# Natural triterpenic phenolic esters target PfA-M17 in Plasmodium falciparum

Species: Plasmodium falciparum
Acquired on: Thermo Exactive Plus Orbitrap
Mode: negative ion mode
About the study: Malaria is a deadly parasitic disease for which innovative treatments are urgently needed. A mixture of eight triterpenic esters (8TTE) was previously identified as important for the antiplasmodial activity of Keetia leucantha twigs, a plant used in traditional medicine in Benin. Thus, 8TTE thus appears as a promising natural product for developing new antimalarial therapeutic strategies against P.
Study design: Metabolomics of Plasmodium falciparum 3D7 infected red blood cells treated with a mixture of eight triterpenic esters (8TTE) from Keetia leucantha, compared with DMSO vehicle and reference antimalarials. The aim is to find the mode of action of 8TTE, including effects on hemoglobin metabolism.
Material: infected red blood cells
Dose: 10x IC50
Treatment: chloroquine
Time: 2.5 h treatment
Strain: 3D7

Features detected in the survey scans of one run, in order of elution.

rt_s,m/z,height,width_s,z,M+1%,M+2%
475,195.810,1.2e6,8,-,-,-
475,92.928,5.6e5,2,-,-,-
475,259.022,3.9e6,4,1,7,2
478,119.035,8.8e5,7,-,-,-
481,195.810,9.4e5,5,-,-,-
481,134.943,5.8e5,17,-,-,-
482,92.928,7.2e5,15,-,-,-
482,261.157,5.5e5,16,1,6,-
482,87.045,4.0e6,5,-,-,-
483,168.990,6.9e5,2,-,-,-
484,259.160,3.2e6,22,-,-,-
484,119.035,8.0e5,4,-,-,-
485,233.077,1.1e6,7,1,8,-
485,203.067,5.5e5,4,-,-,-
486,260.153,4.1e6,23,-,-,-
486,96.969,2.3e6,2,-,-,-
486,168.990,1.4e6,5,1,3,1
488,157.025,2.6e6,4,1,5,1
488,195.810,1.1e6,3,-,-,-
488,248.975,7.3e5,4,1,7,2
488,110.985,7.1e5,2,-,-,-
490,87.045,4.5e6,3,-,-,-
490,211.001,2.7e6,8,1,5,1
490,370.009,2.0e6,8,1,11,32
490,89.024,1.9e6,4,-,-,-
490,128.035,7.1e5,8,-,-,-
490,246.977,2.5e6,8,1,5,2
490,334.033,1.0e6,9,1,11,2
491,146.962,8.2e5,2,-,-,-
491,110.985,3.8e6,7,-,-,-
491,144.030,1.1e6,2,-,-,-
491,126.019,6.1e5,2,-,-,-
492,226.144,1.2e6,45,-,-,-
493,164.012,1.9e6,3,-,-,-
493,155.002,1.7e6,3,1,3,5
494,126.020,2.2e6,2,1,6,5
494,146.962,1.0e6,5,-,-,-
494,144.030,4.3e6,5,1,6,1
494,197.808,3.9e6,7,1,2,46
494,195.810,3.0e6,5,1,2,1
494,164.012,2.9e6,3,1,5,35
494,129.038,2.4e6,5,1,2,-
494,132.946,1.6e6,5,-,-,-
494,134.894,1.5e6,4,-,-,-
494,92.928,1.1e6,5,-,-,-
495,126.019,2.6e6,5,1,5,4
495,203.098,5.7e5,32,1,5,-
495,89.024,4.8e6,5,-,-,-
495,141.017,3.3e6,4,-,-,-
495,184.001,7.6e5,8,-,-,-
496,103.040,1.3e6,4,-,-,-
497,134.894,1.5e6,7,-,-,-
497,201.101,8.5e5,41,1,5,3
497,287.051,1.0e6,5,1,10,-
498,168.990,1.8e6,3,-,-,-
498,174.956,5.9e5,46,-,-,-
500,154.928,9.2e5,24,-,-,-
501,89.024,5.5e6,8,1,3,-
501,92.928,1.2e6,7,-,-,-
501,168.990,3.2e6,8,1,3,1
503,96.969,5.3e6,14,-,-,-
504,267.065,7.9e5,14,1,9,5
506,249.054,4.6e6,7,1,9,5
507,103.040,1.9e6,14,-,-,-
508,284.155,6.7e5,25,-,-,-
509,89.024,4.5e6,7,-,-,-
509,239.059,1.7e6,6,1,13,33
509,134.894,1.7e6,16,-,-,-
510,89.024,4.3e6,2,-,-,-
510,216.092,1.9e6,24,-,-,-
510,218.089,1.2e6,22,-,-,-
510,94.925,8.3e5,26,-,-,-
512,116.972,1.3e6,15,-,-,-
513,96.969,3.9e6,2,-,-,-
513,89.024,3.8e6,4,-,-,-
513,92.928,1.3e6,9,-,-,-
513,114.895,1.0e6,2,-,-,-
514,211.074,1.9e6,24,1,9,32
514,223.019,8.4e5,20,1,7,-
515,247.093,4.9e6,6,1,10,1
515,283.070,7.7e5,6,1,10,34
515,116.893,2.2e6,3,-,-,-
515,217.002,8.3e5,23,1,8,-
516,114.895,1.8e6,4,-,-,-
516,118.890,6.2e5,5,-,-,-
518,119.035,9.7e5,32,-,-,-
519,96.969,3.8e6,2,-,-,-
519,100.040,7.7e5,24,-,-,-
519,307.074,8.9e5,3,-,-,-
520,217.082,9.2e5,10,-,-,-
520,141.092,7.0e5,32,-,-,-
520,306.066,1.2e6,5,-,-,-
521,328.058,1.7e6,6,-,-,-
521,306.083,1.7e6,5,1,11,-
521,306.063,6.1e5,5,-,-,-
522,100.040,8.6e5,3,-,-,-
522,141.092,7.1e5,2,-,-,-
523,89.024,2.6e6,5,-,-,-
524,96.969,3.3e6,2,-,-,-
525,100.040,9.2e5,9,1,6,-
525,306.084,1.8e6,9,-,-,-
526,119.035,9.9e5,32,-,-,-
526,342.052,6.3e5,13,-,-,-
527,404.053,8.5e5,17,1,14,-
527,328.058,2.7e6,9,1,10,4
528,306.086,8.4e5,12,-,-,-
528,322.170,7.0e5,6,1,18,65
528,364.035,5.5e5,9,1,13,35
529,168.990,1.3e6,12,1,4,-
530,160.061,3.2e6,3,1,7,-
530,200.097,1.5e6,14,1,9,67
530,134.894,8.3e5,20,-,-,-
530,127.001,7.7e5,5,-,-,-
531,96.970,4.1e6,4,-,-,-
531,103.040,3.3e6,4,-,-,-
533,116.972,1.7e6,6,-,-,-
533,216.092,1.3e6,20,-,-,-
533,218.089,8.3e5,20,1,10,-
533,92.928,1.0e6,20,-,-,-
534,211.074,2.3e6,24,1,9,35
535,195.042,1.8e6,24,-,-,-
536,284.155,6.5e5,22,-,-,-
536,197.040,6.4e5,23,-,-,-
537,116.972,1.8e6,4,-,-,-
538,154.928,1.1e6,20,-,-,-
538,94.925,7.0e5,20,-,-,-
538,245.114,5.4e5,13,1,15,-
539,89.024,3.1e6,2,-,-,-
540,96.969,4.7e6,5,-,-,-
540,194.095,2.4e6,24,-,-,-
540,127.001,1.2e6,18,1,4,-
540,196.092,8.5e5,24,-,-,-
540,103.040,4.0e6,4,-,-,-
540,171.027,7.7e5,21,-,-,-
542,158.118,1.3e6,21,-,-,-
542,160.998,1.1e6,20,1,5,32
542,118.969,7.1e5,21,-,-,-
542,313.080,6.3e5,14,1,10,-
543,96.969,4.8e6,9,-,-,-
543,89.024,3.0e6,8,-,-,-
543,116.928,8.3e5,23,-,-,-
543,142.020,7.9e5,23,-,-,-
543,130.944,5.8e5,25,-,-,-
545,185.043,1.7e6,19,1,7,-
545,169.048,7.6e5,18,-,-,-
545,229.082,6.1e5,6,1,11,-
546,223.019,2.3e6,20,-,-,-
546,178.972,1.2e6,19,-,-,-
546,103.040,4.6e6,7,1,5,1
546,159.066,5.8e5,25,-,-,-
546,468.128,5.4e5,7,1,18,-
547,87.008,1.3e6,14,1,4,-
547,339.039,8.1e5,7,-,-,-
548,143.991,1.7e6,2,-,-,-
548,97.965,1.5e6,2,-,-,-
549,89.024,2.1e6,2,-,-,-
549,130.051,1.3e6,2,-,-,-
549,119.947,1.1e6,5,-,-,-
549,308.125,9.9e5,7,1,15,-
550,124.984,4.0e6,2,-,-,-
551,97.965,2.2e6,8,-,-,-
551,99.962,7.7e5,10,-,-,-
551,143.991,2.5e6,4,-,-,-
551,130.051,1.8e6,5,1,6,-
554,159.965,6.8e5,11,-,-,-
554,161.913,5.3e5,12,-,-,-
554,254.135,7.7e5,7,1,11,-
555,130.051,1.5e6,2,-,-,-
556,141.017,5.3e6,2,-,-,-
557,103.040,1.6e6,2,-,-,-
557,97.965,1.6e6,2,-,-,-
557,158.025,1.4e6,2,-,-,-
558,99.962,5.8e5,4,-,-,-
558,143.991,2.7e6,8,1,3,2
559,188.017,1.1e6,5,1,4,-
560,155.009,4.5e6,3,-,-,-
560,171.986,6.8e5,7,1,4,-
560,96.969,3.1e6,2,-,-,-
560,119.947,9.8e5,7,-,-,-
561,87.009,2.6e6,2,-,-,-
561,158.025,1.8e6,9,-,-,-
561,146.966,1.0e6,3,-,-,-
562,111.020,1.0e6,7,1,5,-
563,339.039,9.8e5,9,1,9,4
563,115.040,6.5e5,12,1,6,-
563,116.972,1.4e6,6,-,-,-
563,195.042,1.0e6,13,-,-,-
563,159.066,6.5e5,20,-,-,-
564,96.969,4.5e6,2,-,-,-
564,196.092,6.7e5,21,-,-,-
564,169.011,1.8e6,5,-,-,-
565,211.074,1.3e6,18,-,-,-
565,119.035,9.8e5,19,-,-,-
565,96.969,5.0e6,4,-,-,-
565,89.024,2.2e6,6,1,3,-
565,219.087,1.4e6,21,-,-,-
567,313.080,8.3e5,15,-,-,-
567,118.969,5.3e5,12,-,-,-
568,171.027,7.5e5,20,-,-,-
568,223.019,3.2e6,15,-,-,-
568,169.048,1.3e6,21,1,7,-
568,100.040,1.1e6,14,1,5,-
568,155.002,8.0e5,19,-,-,-
568,174.956,7.9e5,29,-,-,-
569,185.043,2.8e6,14,1,7,4
569,160.998,8.9e5,18,-,-,-
569,155.032,6.2e5,21,-,-,-
570,178.972,1.9e6,20,1,3,-
570,156.990,1.3e6,18,-,-,-
570,154.928,8.3e5,15,-,-,-
570,121.031,7.4e5,14,-,-,-
570,217.108,7.3e5,33,-,-,-
570,181.009,7.2e5,20,1,5,6
570,218.139,4.4e6,24,-,-,-
570,217.002,3.3e6,12,-,-,-
570,158.118,2.5e6,17,1,10,-
570,194.095,2.0e6,21,-,-,-
570,200.165,1.6e6,7,-,-,-
570,127.001,1.3e6,13,-,-,-
570,116.928,1.0e6,22,-,-,-
570,99.006,7.5e5,11,-,-,-
570,110.976,5.5e5,6,-,-,-
572,300.135,7.6e5,8,1,17,81
573,217.003,3.6e6,14,-,-,-
573,201.025,1.4e6,27,-,-,-
573,214.181,2.5e6,10,-,-,-
573,200.165,2.3e6,3,-,-,-
576,223.020,2.7e6,8,-,-,-
576,299.006,6.7e5,21,-,-,-
576,230.176,6.1e5,26,1,13,-
576,267.065,7.6e5,8,1,8,5
577,214.181,3.1e6,5,-,-,-
577,259.130,5.7e5,10,1,14,-
578,213.017,1.3e6,4,-,-,-
580,200.165,2.7e6,8,-,-,-
580,144.967,8.7e5,20,1,4,40
580,169.012,5.3e6,10,1,6,-
580,213.038,1.2e6,8,1,8,-
580,251.015,7.6e5,12,1,9,-
581,206.967,7.9e5,10,1,3,-
582,197.006,3.9e6,6,1,7,1
582,213.017,1.7e6,8,1,6,-
583,214.181,3.7e6,8,-,-,-
583,218.139,2.7e6,3,-,-,-
590,993.654,2.5e6,9,2,76,-
591,540.053,2.2e6,11,1,18,3
591,601.077,7.4e5,9,2,44,-
595,218.139,2.9e6,11,-,-,-
595,217.002,2.5e6,11,-,-,-
598,217.002,3.2e6,3,-,-,-
598,223.019,1.4e6,4,-,-,-
599,158.118,1.8e6,22,-,-,-
599,141.092,1.1e6,63,-,-,-
599,323.028,8.4e5,2,-,-,-
601,223.020,2.0e6,2,-,-,-
601,248.032,9.1e5,13,-,-,-
602,245.114,1.2e6,10,1,11,-
602,270.171,8.8e5,440,-,-,-
603,217.002,3.6e6,5,-,-,-
603,200.165,3.6e6,8,1,12,-
604,223.020,2.4e6,4,1,7,-
604,185.043,2.1e6,19,-,-,-
604,320.092,1.9e6,10,1,12,5
604,282.168,5.4e5,12,1,14,-
605,405.031,2.1e6,6,1,11,-
605,178.972,1.2e6,18,-,-,-
605,421.005,1.2e6,6,1,11,-
605,647.064,1.1e6,5,1,20,7
605,345.010,6.6e5,6,1,9,-
606,215.184,4.4e6,10,-,-,-
606,174.956,7.0e5,20,-,-,-
606,173.002,8.2e5,6,1,6,-
609,296.184,4.6e6,13,1,15,-
609,223.020,2.3e6,11,-,-,-
609,275.202,1.0e6,14,1,15,57
609,310.169,7.6e5,12,1,12,-
609,306.076,7.2e5,17,-,-,-
609,142.020,6.8e5,58,-,-,-
609,312.158,6.3e5,13,1,15,-
609,276.198,4.4e6,15,1,13,-
609,155.032,1.5e6,9,1,5,-
609,274.202,8.2e5,19,-,-,-
611,259.022,4.7e6,2,-,-,-
611,158.025,3.3e6,4,-,-,-
611,115.040,1.4e6,8,1,6,-
611,289.213,1.0e6,22,1,14,-
611,339.039,3.9e6,5,1,8,4
611,201.025,1.7e6,21,-,-,-
611,294.255,1.3e6,5,1,17,-
611,237.091,8.4e5,5,1,8,-
611,344.244,6.1e5,5,1,18,-
611,285.254,5.5e5,5,1,16,-
612,261.038,1.3e6,2,-,-,-
612,229.011,1.2e6,5,1,6,-
612,136.077,8.5e5,5,-,-,-
612,212.129,8.3e5,5,1,11,-
612,290.197,6.7e5,5,1,17,-
612,210.150,5.8e5,25,1,12,-
612,345.239,5.6e5,15,1,20,-
613,231.018,5.5e5,12,1,9,-
613,372.170,8.2e5,19,1,15,-
613,283.028,7.5e5,28,-,-,-
613,321.195,7.1e5,15,-,-,-
613,156.991,7.0e5,54,-,-,-
614,201.025,3.3e6,12,1,7,15
614,299.006,1.8e6,29,-,-,-
614,261.030,5.9e5,4,-,-,-
615,218.006,7.8e5,28,1,21,-
615,245.034,5.6e5,21,1,10,-
616,259.130,2.5e6,6,1,11,-
618,343.041,1.5e6,6,1,9,-
618,523.083,7.4e5,4,1,15,-
618,609.085,5.9e5,5,1,15,-
618,362.050,5.0e6,6,1,12,1
620,218.139,2.1e6,16,-,-,-
620,234.975,1.2e6,40,1,7,39
620,116.928,9.7e5,46,-,-,-
620,202.987,6.3e5,26,-,-,-
623,483.184,3.8e6,5,1,21,3
623,261.079,2.8e6,19,-,-,-
623,263.077,9.6e5,25,1,16,-
624,331.080,1.1e6,25,-,-,-
624,297.056,5.3e5,25,-,-,-
626,259.022,3.1e6,7,-,-,-
626,218.139,2.2e6,5,-,-,-
627,329.083,1.7e6,25,1,18,-
627,223.020,1.6e6,6,-,-,-
628,199.001,8.4e5,5,-,-,-
628,130.944,6.7e5,54,-,-,-
628,248.033,3.4e6,5,1,8,-
631,218.139,2.3e6,6,-,-,-
635,218.139,2.3e6,4,-,-,-
635,145.050,2.0e6,8,1,7,-
636,223.020,1.6e6,8,-,-,-
638,148.007,7.4e5,8,1,4,5
638,205.029,7.3e5,7,1,8,-
639,337.044,6.8e5,6,1,11,-
639,129.056,6.2e5,21,1,7,-
646,226.144,1.7e6,60,-,-,-
647,217.002,5.0e6,10,-,-,-
647,223.020,1.4e6,10,-,-,-
647,218.139,2.3e6,12,-,-,-
647,217.108,9.0e5,72,-,-,-
650,245.114,1.3e6,6,1,11,-
651,200.165,1.6e6,37,-,-,-
653,117.019,3.3e6,2,-,-,-
656,118.022,2.8e6,4,1,2,1
656,199.022,2.5e6,3,1,7,-
657,118.022,3.1e6,5,1,1,-
657,199.022,2.8e6,4,1,7,-
657,257.028,1.9e6,5,1,8,2
658,423.152,8.7e5,5,1,19,-
659,117.021,6.4e5,4,-,-,-
660,372.141,4.6e6,5,1,17,2
661,217.002,3.4e6,6,-,-,-
661,201.025,9.2e5,35,-,-,-
663,200.165,1.6e6,7,-,-,-
663,233.103,1.5e6,7,-,-,-
663,169.048,1.0e6,6,-,-,-
665,117.056,7.7e5,25,1,6,-
668,233.103,2.6e6,5,-,-,-
669,219.087,8.2e5,3,-,-,-
670,169.048,1.7e6,7,-,-,-
671,352.064,6.2e5,5,1,11,10
673,233.103,3.7e6,5,-,-,-
673,215.184,3.2e6,5,-,-,-
673,200.165,2.0e6,9,-,-,-
673,169.048,2.0e6,3,-,-,-
674,494.189,8.6e5,6,1,20,3
674,178.080,5.6e5,24,1,14,-
675,215.184,3.5e6,3,-,-,-
675,200.165,2.2e6,4,-,-,-
676,233.103,4.8e6,3,-,-,-
678,200.165,2.3e6,8,-,-,-
678,296.184,1.6e6,42,-,-,-
678,223.020,1.1e6,26,-,-,-
678,275.202,1.1e6,38,1,18,58
679,169.048,3.3e6,5,-,-,-
679,195.033,2.8e6,2,-,-,-
680,129.056,1.9e6,4,1,8,-
681,195.033,3.6e6,4,1,6,5
681,129.056,2.2e6,5,1,7,-
681,122.025,1.2e6,2,-,-,-
684,215.184,4.0e6,4,1,6,-
684,116.928,5.4e5,69,-,-,-
684,122.025,2.9e6,5,1,7,-
684,173.082,2.5e6,9,-,-,-
684,209.058,1.6e6,11,-,-,-
685,276.198,4.5e6,38,-,-,-
685,390.286,6.9e5,53,1,23,-
686,429.369,6.4e5,26,1,25,-
690,173.081,4.4e6,5,-,-,-
690,209.058,2.4e6,5,-,-,-
690,218.103,2.3e6,5,1,11,-
690,159.066,2.1e6,7,1,8,-
690,388.270,1.4e6,37,1,22,-
693,131.035,1.1e6,13,1,6,-
693,324.215,5.3e5,30,-,-,-
695,234.106,1.8e6,13,-,-,-
696,218.139,2.8e6,41,-,-,-
